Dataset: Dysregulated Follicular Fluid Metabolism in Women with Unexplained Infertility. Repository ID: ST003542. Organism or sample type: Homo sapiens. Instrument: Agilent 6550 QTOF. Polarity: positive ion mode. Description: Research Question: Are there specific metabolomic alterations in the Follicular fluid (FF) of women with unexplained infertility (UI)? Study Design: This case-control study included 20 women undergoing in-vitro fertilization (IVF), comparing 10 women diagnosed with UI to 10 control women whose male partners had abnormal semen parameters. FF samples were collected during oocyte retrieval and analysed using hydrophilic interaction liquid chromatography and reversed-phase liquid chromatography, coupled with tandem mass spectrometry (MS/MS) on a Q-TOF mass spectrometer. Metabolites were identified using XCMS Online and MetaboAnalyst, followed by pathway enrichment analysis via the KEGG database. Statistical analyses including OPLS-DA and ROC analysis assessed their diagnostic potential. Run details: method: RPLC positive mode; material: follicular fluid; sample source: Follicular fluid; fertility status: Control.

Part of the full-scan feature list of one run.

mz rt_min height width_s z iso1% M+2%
476.6138 20.25 3.5e2 14 - - -
120.0471 20.27 1.2e3 12 - - -
141.0368 20.27 9.0e2 36 - - -
126.0542 20.27 8.5e2 121 - - -
178.0657 20.27 7.3e2 16 - - -
241.9531 20.27 5.2e2 35 - - -
131.9828 20.27 5.1e2 16 - - -
100.5311 20.27 3.7e2 19 - - -
196.0657 20.27 3.5e2 12 - - -
317.2389 20.27 3.2e2 26 - - -
244.8658 20.27 3.1e2 18 - - -
195.0855 20.28 8.2e2 21 - - -
205.0807 20.28 5.2e2 15 - - -
167.1401 20.28 4.6e2 52 - - -
188.9798 20.28 3.9e2 15 - - -
106.0844 20.28 3.9e2 15 - - -
279.2266 20.28 3.8e2 20 - - -
418.6568 20.28 3.6e2 43 - - -
148.0381 20.32 8.7e2 10 - - -
147.9802 20.32 4.8e2 75 - - -
164.0448 20.32 4.2e2 17 - - -
262.9266 20.32 3.8e2 11 - - -
150.9817 20.32 3.4e2 35 - - -
196.8612 20.32 2.9e2 13 - - -
304.9075 20.32 2.8e2 8 - - -
177.1252 20.32 2.5e2 11 - - -
128.0702 20.36 7.2e2 31 - - -
178.1055 20.36 4.4e2 31 - - -
484.6307 20.36 4.0e2 39 - - -
197.0285 20.41 1.3e3 48 - - -
144.0627 20.41 5.3e2 29 - - -
212.0669 20.41 5.3e2 22 - - -
241.0078 20.41 3.0e2 13 - - -
198.8584 20.41 2.7e2 14 - - -
146.0583 20.43 7.8e2 24 - - -
364.7185 20.43 6.2e2 98 - - -
201.0979 20.43 5.8e2 31 - - -
345.0203 20.43 4.7e2 19 - - -
148.0934 20.43 3.9e2 44 - - -
183.0636 20.43 3.0e2 19 - - -
